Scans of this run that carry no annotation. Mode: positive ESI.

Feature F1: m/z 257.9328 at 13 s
M/Z | 225.9090 | 224.2834 | 213.0485 | 184.0331 | 129.0218 | 91.9543 | 91.0924 | 89.0914
norm. int. | 38 | 27 | 100 | 87 | 31 | 29 | 29 | 34

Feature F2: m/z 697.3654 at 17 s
M/Z | 680.3552 | 679.1317 | 588.6878 | 567.6116 | 512.3381 | 339.9669 | 323.3238 | 322.0382 | 320.1571 | 250.2316
norm. int. | 77 | 37 | 25 | 28 | 35 | 70 | 100 | 29 | 33 | 25

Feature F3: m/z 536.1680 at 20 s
M/Z | 415.0378 | 359.0312 | 344.9769 | 341.0217 | 326.9655 | 299.0629 | 281.0518 | 223.0655 | 221.0841 | 149.0453
norm. int. | 63 | 21 | 23 | 15 | 13 | 100 | 97 | 9 | 14 | 62

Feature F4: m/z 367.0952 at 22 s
M/Z | 349.1729 | 340.1708 | 323.2523 | 310.2084 | 309.0927 | 307.1117 | 305.0980 | 281.7500 | 250.9041 | 165.0680
norm. int. | 40 | 49 | 16 | 15 | 100 | 20 | 19 | 26 | 15 | 19

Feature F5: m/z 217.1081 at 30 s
M/Z | 199.9882 | 199.0998 | 175.9396 | 173.0181 | 157.9572 | 156.9191 | 155.0533 | 129.9723 | 129.0234 | 82.9202
norm. int. | 10 | 91 | 27 | 100 | 28 | 17 | 41 | 6 | 13 | 15

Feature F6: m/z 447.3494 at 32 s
M/Z | 431.2061 | 429.9124 | 428.9435 | 403.3239 | 389.2850 | 307.0992 | 289.1766 | 288.0546 | 141.0748 | 99.0402
norm. int. | 100 | 24 | 32 | 31 | 20 | 40 | 50 | 20 | 55 | 19

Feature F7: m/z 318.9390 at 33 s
M/Z | 302.0123 | 300.9656 | 300.0399 | 291.0623 | 283.0782 | 258.9807 | 208.9897 | 200.9360 | 128.9144 | 127.0814
norm. int. | 15 | 100 | 7 | 7 | 12 | 20 | 12 | 6 | 7 | 8

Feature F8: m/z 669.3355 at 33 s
M/Z | 661.4504 | 652.4778 | 650.8995 | 634.1282 | 626.4415 | 625.1885 | 606.2213 | 583.8943 | 452.3463 | 415.2882
norm. int. | 22 | 100 | 33 | 16 | 21 | 19 | 14 | 32 | 19 | 15

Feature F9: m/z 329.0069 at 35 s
M/Z | 311.1082 | 310.0858 | 288.0602 | 255.2672 | 252.9827 | 251.0731 | 244.7313 | 209.1605 | 177.0315 | 175.0417
norm. int. | 25 | 9 | 10 | 12 | 100 | 48 | 13 | 12 | 29 | 16

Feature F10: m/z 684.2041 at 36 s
M/Z | 651.4142 | 648.4048 | 627.1502 | 623.7130 | 559.9767 | 429.0597 | 359.1397 | 355.0869 | 341.0407 | 281.0558
norm. int. | 12 | 9 | 18 | 13 | 11 | 100 | 14 | 24 | 11 | 9

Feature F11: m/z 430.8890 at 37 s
M/Z | 424.8048 | 413.2374 | 403.0760 | 386.3979 | 385.3402 | 360.1624 | 343.0727 | 320.9694 | 318.9574 | 210.9427
norm. int. | 14 | 28 | 9 | 15 | 12 | 26 | 28 | 100 | 42 | 11

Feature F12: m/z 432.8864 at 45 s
M/Z | 416.3751 | 415.4587 | 414.7884 | 388.9105 | 372.8294 | 351.0748 | 322.9535 | 321.0210 | 265.0750 | 208.9233
norm. int. | 30 | 57 | 20 | 29 | 21 | 26 | 64 | 100 | 20 | 20

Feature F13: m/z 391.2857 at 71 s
M/Z | 373.2092 | 279.1198 | 261.0372 | 166.9400 | 148.9486 | 112.9962 | 71.0344
norm. int. | 6 | 100 | 15 | 21 | 96 | 24 | 19

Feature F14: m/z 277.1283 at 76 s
M/Z | 259.2391 | 241.0384 | 231.1801 | 219.0418 | 216.9356 | 204.0372 | 203.1976 | 181.1651 | 156.9897 | 123.0663
norm. int. | 87 | 54 | 32 | 33 | 23 | 23 | 100 | 27 | 16 | 28

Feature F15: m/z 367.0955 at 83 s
M/Z | 348.7035 | 347.2640 | 340.1095 | 323.0280 | 309.1078 | 308.2704 | 307.1329 | 111.0948
norm. int. | 13 | 6 | 31 | 7 | 100 | 7 | 6 | 5

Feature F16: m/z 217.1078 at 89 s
M/Z | 200.0887 | 199.0548 | 189.1167 | 173.0732 | 157.9353 | 154.9060 | 129.0433 | 106.0340
norm. int. | 5 | 100 | 5 | 56 | 4 | 50 | 4 | 4

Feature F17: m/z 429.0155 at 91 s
M/Z | 420.0121 | 412.0087 | 411.3810 | 384.8771 | 371.0500 | 365.3673 | 359.0573 | 341.0163 | 318.9858 | 209.0781
norm. int. | 19 | 18 | 42 | 17 | 34 | 14 | 40 | 98 | 100 | 44

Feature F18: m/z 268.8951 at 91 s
M/Z | 252.1382 | 251.2394 | 233.2915 | 210.1273 | 209.1082 | 197.1499 | 190.9666 | 181.1302 | 173.0493 | 108.9536
norm. int. | 17 | 100 | 8 | 9 | 13 | 12 | 7 | 9 | 8 | 7

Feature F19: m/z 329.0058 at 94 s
M/Z | 311.0952 | 269.1777 | 253.0391 | 251.0576 | 249.1875 | 231.0145 | 209.0704 | 181.0855 | 174.7971 | 98.9658
norm. int. | 17 | 5 | 100 | 22 | 5 | 8 | 7 | 7 | 7 | 6

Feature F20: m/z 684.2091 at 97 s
M/Z | 667.2178 | 662.8639 | 641.1960 | 599.1219 | 568.4092 | 445.0994 | 429.1573 | 359.1883 | 355.1251 | 341.0341
norm. int. | 8 | 6 | 6 | 10 | 13 | 9 | 100 | 7 | 15 | 7

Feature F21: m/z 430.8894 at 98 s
M/Z | 413.4016 | 373.1454 | 371.0799 | 343.1226 | 342.1502 | 341.0424 | 320.8887 | 319.0796 | 290.2362 | 208.9173
norm. int. | 32 | 42 | 34 | 61 | 75 | 31 | 100 | 61 | 37 | 37

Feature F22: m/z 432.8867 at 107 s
M/Z | 423.0459 | 416.2535 | 415.1812 | 406.7514 | 372.9930 | 370.1670 | 322.9082 | 320.9390 | 210.9569 | 208.8914
norm. int. | 19 | 37 | 97 | 23 | 21 | 16 | 77 | 100 | 23 | 16

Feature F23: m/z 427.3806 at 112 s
M/Z | 422.0915 | 418.3051 | 408.9772 | 353.1394 | 315.3134 | 287.1963 | 269.2657 | 185.1692 | 129.0300 | 111.0145
norm. int. | 5 | 5 | 12 | 6 | 29 | 30 | 100 | 16 | 21 | 5

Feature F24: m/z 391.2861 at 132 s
M/Z | 373.0152 | 346.9901 | 279.0953 | 261.1009 | 259.2247 | 166.9927 | 148.9139 | 113.0866 | 71.0977
norm. int. | 8 | 8 | 100 | 14 | 4 | 24 | 93 | 35 | 13

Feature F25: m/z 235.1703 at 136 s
M/Z | 217.7814 | 217.0961 | 207.1381 | 189.1174 | 179.1360 | 161.0526 | 151.1747 | 118.0578 | 92.9428
norm. int. | 5 | 100 | 15 | 16 | 51 | 17 | 10 | 7 | 13

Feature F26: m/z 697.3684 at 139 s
M/Z | 680.3198 | 668.3029 | 636.7748 | 607.1486 | 606.1010 | 600.3750 | 340.0325 | 323.3475 | 233.0050 | 139.1527
norm. int. | 100 | 6 | 22 | 4 | 7 | 15 | 11 | 22 | 8 | 8

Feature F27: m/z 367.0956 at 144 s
M/Z | 350.1851 | 349.0892 | 345.7280 | 340.2272 | 325.1940 | 309.0902 | 306.8277 | 295.7564 | 279.2102 | 203.2097
norm. int. | 23 | 40 | 15 | 43 | 7 | 100 | 5 | 7 | 8 | 5

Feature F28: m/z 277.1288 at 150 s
M/Z | 260.0585 | 259.1276 | 241.0251 | 235.2138 | 231.0498 | 203.1404 | 194.8622 | 148.0656
norm. int. | 6 | 59 | 5 | 51 | 21 | 100 | 7 | 17

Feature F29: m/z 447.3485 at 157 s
M/Z | 438.7486 | 431.1912 | 430.2761 | 429.2244 | 412.3811 | 349.2195 | 307.2533 | 289.1635 | 149.0777 | 141.0756
norm. int. | 11 | 100 | 37 | 15 | 15 | 12 | 13 | 52 | 10 | 52

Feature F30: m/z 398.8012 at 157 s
M/Z | 381.2280 | 380.2778 | 367.2073 | 353.3276 | 300.9911 | 299.2502 | 289.8501 | 287.7153 | 279.1838 | 255.1745
norm. int. | 100 | 17 | 90 | 17 | 74 | 18 | 8 | 12 | 8 | 30

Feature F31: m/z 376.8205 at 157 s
M/Z | 368.2907 | 359.2626 | 358.4276 | 332.4106 | 330.9580 | 317.0838 | 313.2169 | 297.1984 | 257.9573 | 153.0471
norm. int. | 17 | 100 | 34 | 24 | 17 | 16 | 20 | 62 | 16 | 24

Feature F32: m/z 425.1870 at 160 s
M/Z | 370.9019 | 367.1324 | 353.1083 | 345.0029 | 335.1072 | 232.0625 | 220.0426 | 217.0643 | 208.0974 | 160.0431
norm. int. | 7 | 37 | 8 | 7 | 40 | 6 | 7 | 22 | 17 | 100

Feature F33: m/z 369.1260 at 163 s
M/Z | 337.1118 | 336.1270 | 234.0063 | 233.0125 | 209.0494 | 208.0448 | 161.9776 | 160.9892 | 159.9801 | 113.9690
norm. int. | 16 | 23 | 5 | 5 | 19 | 26 | 73 | 65 | 100 | 5

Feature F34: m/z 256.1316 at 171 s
M/Z | 256.1317 | 174.1494 | 156.1387
norm. int. | 19 | 100 | 12

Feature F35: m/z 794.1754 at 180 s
M/Z | 776.6188 | 720.3477 | 719.6744 | 716.2864 | 646.3356 | 588.1218 | 544.2400 | 429.1960 | 428.2743 | 350.1050
norm. int. | 12 | 48 | 12 | 16 | 10 | 16 | 13 | 100 | 16 | 22

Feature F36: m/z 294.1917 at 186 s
M/Z | 277.1334 | 276.1970 | 231.0795 | 220.1293 | 181.1699 | 131.1678 | 123.0905 | 121.0337 | 100.9976 | 99.0624
norm. int. | 12 | 100 | 86 | 40 | 41 | 7 | 46 | 23 | 46 | 11

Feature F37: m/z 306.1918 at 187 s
M/Z | 289.1860 | 288.1915 | 261.1845 | 251.0704 | 243.1731 | 232.1982 | 187.1555 | 169.0905 | 143.0407 | 114.9861
norm. int. | 45 | 98 | 72 | 58 | 100 | 87 | 46 | 49 | 30 | 33

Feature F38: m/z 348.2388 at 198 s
M/Z | 331.3520 | 330.2684 | 303.2814 | 285.0808 | 274.3158 | 251.1697 | 185.0886 | 167.0363 | 113.0373 | 97.1215
norm. int. | 9 | 48 | 11 | 100 | 14 | 14 | 10 | 33 | 12 | 13

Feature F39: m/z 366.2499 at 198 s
M/Z | 349.3186 | 348.3240 | 321.2966 | 309.2711 | 308.2838 | 303.2313 | 285.1389 | 208.0981 | 159.9781 | 99.0302
norm. int. | 21 | 51 | 18 | 15 | 19 | 63 | 24 | 25 | 100 | 13

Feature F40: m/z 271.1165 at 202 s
M/Z | 253.1750 | 239.0897 | 197.0662 | 183.0016 | 181.0880 | 139.0125 | 136.9892 | 124.9973 | 122.9451 | 112.9736
norm. int. | 13 | 9 | 100 | 9 | 8 | 18 | 30 | 7 | 17 | 7

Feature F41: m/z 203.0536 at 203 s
M/Z | 186.0837 | 185.0584 | 175.1487 | 161.0653 | 159.0356 | 157.0846 | 149.8983 | 142.9426 | 134.9202 | 123.1163
norm. int. | 34 | 100 | 37 | 10 | 8 | 16 | 9 | 28 | 4 | 10

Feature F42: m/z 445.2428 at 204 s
M/Z | 429.0808 | 385.4359 | 371.2906 | 313.2653 | 311.1777 | 255.1620 | 253.2411 | 239.1729 | 195.0719 | 181.0818
norm. int. | 100 | 25 | 64 | 20 | 37 | 30 | 36 | 15 | 58 | 27

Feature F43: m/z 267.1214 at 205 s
M/Z | 249.1261 | 209.0914 | 193.0180 | 135.9568
norm. int. | 25 | 10 | 8 | 100

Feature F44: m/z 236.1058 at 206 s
M/Z | 236.1054 | 219.1026 | 190.0634 | 179.1073 | 178.0633 | 177.0553 | 150.0319 | 138.1281 | 97.0887
norm. int. | 100 | 24 | 1 | 1 | 22 | 1 | 2 | 1 | 11

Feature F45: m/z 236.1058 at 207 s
M/Z | 219.1090 | 218.1128 | 178.1245 | 97.1296
norm. int. | 100 | 13 | 4 | 11

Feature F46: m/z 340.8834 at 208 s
M/Z | 340.8828 | 234.9186 | 128.9538
norm. int. | 12 | 33 | 100

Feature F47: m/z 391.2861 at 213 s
M/Z | 373.1886 | 279.1140 | 261.1256 | 166.9438 | 148.9356 | 113.0259 | 71.0703
norm. int. | 5 | 100 | 13 | 26 | 75 | 26 | 15

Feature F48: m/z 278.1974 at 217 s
M/Z | 261.0995 | 260.2104 | 234.0673 | 215.1511 | 199.1721 | 195.9093 | 191.2057 | 178.0142 | 157.1046 | 123.1048
norm. int. | 46 | 73 | 27 | 100 | 40 | 43 | 26 | 17 | 22 | 17

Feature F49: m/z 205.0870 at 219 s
M/Z | 188.0618 | 187.0081 | 177.1642 | 163.1286 | 158.9485 | 149.0366 | 140.9110 | 125.9947 | 99.8687
norm. int. | 100 | 10 | 10 | 15 | 5 | 22 | 6 | 6 | 4

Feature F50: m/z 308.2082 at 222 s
M/Z | 291.7259 | 280.2743 | 263.2154 | 245.2611 | 179.0847 | 177.2252 | 175.0309 | 159.0896 | 135.1247 | 127.0936
norm. int. | 100 | 27 | 45 | 80 | 23 | 29 | 26 | 23 | 22 | 45

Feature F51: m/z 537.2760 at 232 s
M/Z | 520.2327 | 519.3740 | 504.2353 | 503.3506 | 406.1367 | 378.2640 | 371.9725 | 331.8322 | 282.0865 | 281.0703
norm. int. | 100 | 21 | 18 | 10 | 21 | 9 | 25 | 10 | 15 | 13

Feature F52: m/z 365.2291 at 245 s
M/Z | 349.3612 | 347.2511 | 321.8267 | 320.2076 | 307.3267 | 305.2658 | 265.1165 | 247.2061 | 157.1542 | 156.1018
norm. int. | 11 | 100 | 19 | 18 | 14 | 12 | 12 | 17 | 13 | 11

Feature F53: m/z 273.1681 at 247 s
M/Z | 256.2016 | 255.2267 | 226.2320 | 217.0701 | 198.9513 | 141.0957 | 140.1237 | 138.0813 | 137.0836 | 123.0834
norm. int. | 51 | 100 | 14 | 16 | 18 | 28 | 17 | 33 | 18 | 17

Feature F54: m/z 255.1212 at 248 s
M/Z | 237.0885 | 223.1516 | 219.1262 | 209.1622 | 197.0864 | 195.0938 | 181.0583 | 140.0455 | 136.9711 | 122.9515
norm. int. | 65 | 5 | 13 | 13 | 11 | 76 | 100 | 16 | 32 | 48

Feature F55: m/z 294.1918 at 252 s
M/Z | 276.1580 | 271.8484 | 218.9214 | 140.1430 | 131.0711 | 123.0805 | 113.1058
norm. int. | 77 | 48 | 44 | 100 | 89 | 71 | 58

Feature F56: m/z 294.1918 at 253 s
M/Z | 277.2365 | 276.1437 | 249.0895 | 231.1053 | 220.1678 | 181.0529 | 123.0328 | 121.1543 | 101.0265 | 99.0539
norm. int. | 16 | 81 | 54 | 100 | 28 | 20 | 28 | 11 | 28 | 12

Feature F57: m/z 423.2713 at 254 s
M/Z | 406.3729 | 405.2912 | 378.3293 | 365.2837 | 363.0487 | 360.1716 | 347.1925 | 342.1451 | 329.2310 | 215.1536
norm. int. | 15 | 80 | 14 | 50 | 24 | 31 | 100 | 20 | 12 | 11

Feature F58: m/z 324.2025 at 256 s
M/Z | 307.2503 | 306.2328 | 292.2050 | 289.2014 | 279.1742 | 267.1342 | 265.1452 | 173.1570 | 152.0670 | 140.0911
norm. int. | 59 | 100 | 17 | 41 | 63 | 18 | 20 | 34 | 59 | 29

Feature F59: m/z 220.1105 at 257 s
M/Z | 203.2024 | 202.1364 | 174.9680 | 162.1603 | 159.1348 | 148.1037 | 138.0418
norm. int. | 11 | 16 | 13 | 12 | 8 | 4 | 100

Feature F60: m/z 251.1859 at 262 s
M/Z | 233.1319 | 193.1237 | 175.0603 | 134.9999 | 117.0348 | 59.0319
norm. int. | 81 | 21 | 96 | 14 | 100 | 32

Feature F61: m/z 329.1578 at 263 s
M/Z | 269.1915 | 255.1413 | 253.0343 | 251.0534 | 197.0819 | 195.0769 | 183.0532 | 181.0983 | 137.0864 | 122.9910
norm. int. | 11 | 100 | 13 | 8 | 36 | 23 | 17 | 17 | 25 | 12

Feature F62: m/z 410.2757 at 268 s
M/Z | 393.2789 | 392.3377 | 365.2566 | 347.2954 | 329.1821 | 295.1731 | 157.0892 | 141.0322 | 123.0930 | 97.0031
norm. int. | 31 | 100 | 37 | 39 | 92 | 49 | 18 | 20 | 66 | 21

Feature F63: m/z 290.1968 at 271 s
M/Z | 273.2072 | 272.1856 | 258.1479 | 255.2594 | 245.2160 | 227.0535 | 185.1266 | 171.1038 | 169.1335 | 127.0129
norm. int. | 84 | 31 | 26 | 23 | 29 | 100 | 33 | 34 | 26 | 19

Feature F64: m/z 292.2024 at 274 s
M/Z | 275.1531 | 274.2242 | 247.1082 | 235.2449 | 234.2482 | 229.1139 | 209.0767 | 180.0220 | 141.0601 | 123.0996
norm. int. | 100 | 77 | 40 | 16 | 20 | 92 | 70 | 20 | 42 | 18

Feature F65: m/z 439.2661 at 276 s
M/Z | 422.1912 | 421.4091 | 407.3621 | 397.2503 | 394.2837 | 379.2096 | 365.2845 | 351.2431 | 318.2783 | 123.0223
norm. int. | 9 | 63 | 14 | 10 | 100 | 30 | 10 | 13 | 14 | 10

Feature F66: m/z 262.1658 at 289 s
M/Z | 252.9991 | 244.0133 | 211.9387 | 189.7839 | 182.1236 | 176.9788 | 96.1319
norm. int. | 100 | 79 | 79 | 63 | 72 | 78 | 68

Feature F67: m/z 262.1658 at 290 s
M/Z | 245.1452 | 244.1625 | 234.1803 | 227.0667 | 217.1393 | 204.1237 | 199.1402 | 185.1244 | 126.8332 | 99.1182
norm. int. | 96 | 90 | 17 | 100 | 17 | 14 | 12 | 11 | 15 | 18

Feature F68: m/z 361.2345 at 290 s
M/Z | 354.8508 | 329.1924 | 300.8295 | 255.1217 | 213.1104 | 197.0766 | 160.8492 | 155.0675 | 141.9498 | 137.0585
norm. int. | 52 | 68 | 73 | 100 | 81 | 96 | 61 | 61 | 53 | 50

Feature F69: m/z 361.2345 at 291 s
M/Z | 344.3554 | 343.2396 | 329.3100 | 316.2997 | 315.2014 | 298.2221 | 269.1686 | 255.0475 | 213.1254 | 197.1369
norm. int. | 44 | 100 | 53 | 57 | 46 | 51 | 89 | 61 | 44 | 62

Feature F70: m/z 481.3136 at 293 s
M/Z | 473.1320 | 463.4055 | 446.4503 | 423.3265 | 418.3959 | 405.3974 | 387.2564 | 369.3243 | 156.9950 | 123.1246
norm. int. | 13 | 43 | 13 | 53 | 19 | 100 | 57 | 56 | 22 | 17

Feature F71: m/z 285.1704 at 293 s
M/Z | 285.1671 | 267.1594 | 239.1647 | 183.0656 | 175.1485 | 165.0916 | 160.9773 | 151.1484 | 151.0757 | 137.0601
norm. int. | 89 | 49 | 100 | 49 | 27 | 29 | 38 | 54 | 32 | 31

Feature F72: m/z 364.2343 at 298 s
M/Z | 347.1975 | 346.3212 | 320.3123 | 319.2561 | 301.1497 | 290.3001 | 230.2101 | 123.1519 | 113.0537 | 95.0395
norm. int. | 17 | 100 | 16 | 18 | 20 | 39 | 13 | 16 | 28 | 15

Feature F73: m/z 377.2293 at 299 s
M/Z | 360.3940 | 359.3518 | 332.3124 | 331.6801 | 319.2607 | 317.2062 | 314.2255 | 292.2856 | 280.2356 | 271.1062
norm. int. | 46 | 100 | 24 | 18 | 50 | 43 | 32 | 40 | 19 | 16

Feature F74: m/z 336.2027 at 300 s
M/Z | 319.1848 | 318.2664 | 291.2454 | 285.9780 | 273.1459 | 262.2203 | 249.2523 | 220.2296 | 115.1360 | 84.9467
norm. int. | 37 | 100 | 10 | 8 | 47 | 18 | 11 | 10 | 10 | 14

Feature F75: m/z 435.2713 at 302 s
M/Z | 419.3959 | 417.4135 | 391.1097 | 390.3342 | 377.2316 | 372.3166 | 361.3174 | 343.3679 | 322.9731 | 305.2855
norm. int. | 6 | 26 | 6 | 33 | 11 | 100 | 6 | 6 | 15 | 7

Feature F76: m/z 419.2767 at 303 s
M/Z | 402.2412 | 401.2477 | 391.3374 | 374.2269 | 363.2280 | 317.1901 | 293.1486 | 287.1407 | 255.1212 | 211.1105
norm. int. | 8 | 23 | 5 | 100 | 12 | 17 | 5 | 6 | 7 | 6

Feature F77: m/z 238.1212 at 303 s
M/Z | 238.1209 | 180.0790 | 156.1386 | 98.0964
norm. int. | 47 | 16 | 100 | 13

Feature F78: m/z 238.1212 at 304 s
M/Z | 221.2239 | 220.1654 | 182.1760 | 180.0848 | 178.1886 | 156.0975
norm. int. | 4 | 17 | 4 | 16 | 6 | 100

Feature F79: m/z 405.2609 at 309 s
M/Z | 388.3232 | 387.2896 | 369.3182 | 360.3804 | 347.2211 | 345.1747 | 342.2885 | 327.3340 | 304.2981 | 285.2213
norm. int. | 46 | 100 | 25 | 26 | 23 | 19 | 21 | 19 | 25 | 18

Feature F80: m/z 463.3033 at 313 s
M/Z | 455.0490 | 446.1624 | 445.2628 | 418.1984 | 405.4436 | 403.0916 | 369.3656 | 342.2088 | 315.2817 | 305.1707
norm. int. | 39 | 100 | 65 | 28 | 29 | 27 | 20 | 14 | 14 | 52

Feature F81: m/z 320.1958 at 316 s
M/Z | 303.2332 | 302.1540 | 285.2144 | 245.0406 | 227.1416 | 163.0963 | 157.0954 | 139.0836 | 115.0817 | 99.0881
norm. int. | 100 | 74 | 35 | 35 | 23 | 17 | 26 | 23 | 22 | 48

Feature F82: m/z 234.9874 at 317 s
M/Z | 234.9872 | 217.1594 | 217.0864 | 179.1075 | 172.9946 | 170.9977 | 149.0600 | 135.0208 | 128.9538 | 109.0050
norm. int. | 100 | 6 | 24 | 7 | 55 | 59 | 16 | 14 | 15 | 60

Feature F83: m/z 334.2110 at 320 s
M/Z | 317.1837 | 316.2088 | 289.2596 | 271.1851 | 260.2509 | 251.1302 | 250.1592 | 168.9886 | 122.9873 | 113.0549
norm. int. | 33 | 100 | 26 | 16 | 22 | 34 | 14 | 25 | 15 | 20

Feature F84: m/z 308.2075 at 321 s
M/Z | 291.2463 | 290.2877 | 276.2454 | 263.1609 | 262.3014 | 155.1647 | 100.9819
norm. int. | 100 | 43 | 6 | 5 | 6 | 4 | 15

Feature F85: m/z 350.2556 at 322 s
M/Z | 333.2527 | 332.2147 | 305.3651 | 292.3153 | 287.2893 | 286.1818 | 250.2761 | 220.1073 | 131.0007 | 99.0172
norm. int. | 37 | 100 | 51 | 53 | 25 | 26 | 29 | 28 | 17 | 22

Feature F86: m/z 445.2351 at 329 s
M/Z | 429.1300 | 428.3168 | 427.2778 | 385.2689 | 371.3001 | 329.2707 | 313.1957 | 297.1342 | 255.1637 | 253.2584
norm. int. | 100 | 10 | 15 | 37 | 28 | 18 | 27 | 10 | 16 | 9

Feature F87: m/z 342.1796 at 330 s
M/Z | 327.1522 | 324.2437 | 307.3644 | 297.2725 | 282.1778 | 279.2183 | 263.1652 | 258.0655 | 257.2082 | 254.8698
norm. int. | 16 | 53 | 19 | 100 | 14 | 45 | 25 | 18 | 20 | 18

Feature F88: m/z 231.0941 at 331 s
M/Z | 217.1798 | 214.1746 | 213.1700 | 203.1023 | 189.1355 | 187.1700 | 176.0419 | 175.1199 | 171.0565 | 165.0764
norm. int. | 7 | 20 | 100 | 65 | 42 | 28 | 6 | 50 | 8 | 7

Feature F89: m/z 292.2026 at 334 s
M/Z | 275.2046 | 274.1748 | 273.2650 | 265.1239 | 260.2075 | 238.2807 | 234.2014 | 220.1222 | 209.1259 | 141.0124
norm. int. | 36 | 100 | 12 | 9 | 13 | 12 | 15 | 10 | 32 | 20

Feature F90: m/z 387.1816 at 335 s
M/Z | 369.2217 | 281.0900 | 271.0667 | 264.9961 | 263.0780 | 233.1248 | 136.9930 | 126.9683 | 118.9548 | 104.9789
norm. int. | 11 | 48 | 7 | 10 | 16 | 8 | 5 | 17 | 6 | 100

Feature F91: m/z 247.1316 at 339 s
M/Z | 229.1737 | 219.2136 | 205.1090 | 201.2209 | 189.0666 | 187.2101 | 177.0095 | 151.0000 | 149.0848 | 124.0510
norm. int. | 100 | 59 | 30 | 33 | 28 | 18 | 11 | 9 | 18 | 11

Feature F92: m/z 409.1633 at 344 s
M/Z | 392.3341 | 391.3351 | 364.3826 | 349.3334 | 333.3982 | 293.3039 | 292.2375
norm. int. | 100 | 15 | 8 | 5 | 6 | 20 | 14

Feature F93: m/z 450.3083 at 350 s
M/Z | 433.2056 | 432.3800 | 418.2306 | 415.3124 | 406.1243 | 405.4027 | 392.2968 | 391.4276 | 387.1530 | 373.3998
norm. int. | 25 | 61 | 20 | 19 | 18 | 22 | 100 | 25 | 51 | 17

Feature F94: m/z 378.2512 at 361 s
M/Z | 360.2287 | 332.2338 | 292.2027 | 277.1548 | 102.1279
norm. int. | 100 | 7 | 41 | 6 | 8

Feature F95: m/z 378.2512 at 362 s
M/Z | 361.1687 | 360.2367 | 343.2415 | 342.2200 | 333.2643 | 304.1978 | 292.1978 | 98.9902
norm. int. | 16 | 100 | 4 | 6 | 5 | 9 | 91 | 6

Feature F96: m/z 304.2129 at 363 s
M/Z | 275.1712 | 271.9563 | 211.1340 | 178.2287 | 169.9906 | 117.0935 | 113.0603 | 99.0804 | 98.9752
norm. int. | 42 | 46 | 100 | 40 | 40 | 43 | 91 | 53 | 58

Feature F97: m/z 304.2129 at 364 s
M/Z | 287.1707 | 286.1467 | 272.1539 | 269.1435 | 258.1842 | 251.1032 | 211.0238 | 185.1220 | 169.1484 | 127.0339
norm. int. | 100 | 87 | 20 | 37 | 14 | 30 | 77 | 20 | 22 | 20

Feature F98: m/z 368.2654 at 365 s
M/Z | 350.1630 | 326.1642 | 284.1161 | 265.3156 | 232.0037 | 224.2760 | 204.8795 | 190.9616 | 128.9553 | 101.0597
norm. int. | 25 | 18 | 24 | 9 | 9 | 8 | 9 | 11 | 11 | 100

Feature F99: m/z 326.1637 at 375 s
M/Z | 309.3070 | 308.2244 | 294.2681 | 291.2278 | 281.1753 | 266.2466 | 263.2995 | 251.0663 | 243.2521 | 219.1501
norm. int. | 83 | 100 | 18 | 14 | 96 | 35 | 19 | 20 | 38 | 61

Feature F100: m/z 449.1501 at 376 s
M/Z | 432.2444 | 431.2696 | 404.2807 | 403.2745 | 393.1466 | 391.2921 | 386.3392 | 372.3509 | 362.2930 | 344.3430
norm. int. | 12 | 17 | 14 | 5 | 100 | 19 | 16 | 5 | 17 | 12

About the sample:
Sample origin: Homo sapiens
Mass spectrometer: LTQ Orbitrap Velos
Treatment: mock infection (no virus)
Method: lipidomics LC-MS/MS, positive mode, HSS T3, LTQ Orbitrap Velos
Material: primary lung fibroblasts
Time: 12 h
Dataset: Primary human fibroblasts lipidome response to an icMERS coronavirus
